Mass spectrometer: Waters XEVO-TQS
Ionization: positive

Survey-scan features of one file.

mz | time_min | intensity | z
256.911 | 3.55 | 2.1e7 | -
338.468 | 3.55 | 2.0e7 | -
257.039 | 3.55 | 2.0e7 | -
298.266 | 3.55 | 2.0e7 | -
256.783 | 3.55 | 2.0e7 | -
257.103 | 3.55 | 1.9e7 | -
157.679 | 3.55 | 1.9e7 | -
157.615 | 3.55 | 1.9e7 | -
257.231 | 3.55 | 1.9e7 | -
257.167 | 3.55 | 1.8e7 | -
256.590 | 3.55 | 1.8e7 | -
199.549 | 3.55 | 1.8e7 | -
263.056 | 3.55 | 1.8e7 | -
256.655 | 3.55 | 1.7e7 | -
256.718 | 3.55 | 1.7e7 | -
256.526 | 3.55 | 1.6e7 | -
339.237 | 3.55 | 1.6e7 | -
158.255 | 3.55 | 1.6e7 | -
297.498 | 3.55 | 1.5e7 | -
262.992 | 3.55 | 1.4e7 | -
198.909 | 3.55 | 1.4e7 | -
181.431 | 3.55 | 1.4e7 | -
262.608 | 3.55 | 1.4e7 | -
98.138 | 3.55 | 1.4e7 | -
157.551 | 3.55 | 1.4e7 | -
256.462 | 3.55 | 1.3e7 | -
180.471 | 3.55 | 1.3e7 | -
98.074 | 3.55 | 1.3e7 | -
198.845 | 3.55 | 1.3e7 | -
297.434 | 3.55 | 1.3e7 | -
199.037 | 3.55 | 1.3e7 | -
140.969 | 3.55 | 1.3e7 | -
97.945 | 3.55 | 1.3e7 | -
298.330 | 3.55 | 1.3e7 | -
97.753 | 3.55 | 1.2e7 | -
158.319 | 3.55 | 1.2e7 | -
140.905 | 3.55 | 1.2e7 | -
338.404 | 3.55 | 1.2e7 | -
200.381 | 3.55 | 1.2e7 | -
414.838 | 3.55 | 1.2e7 | -
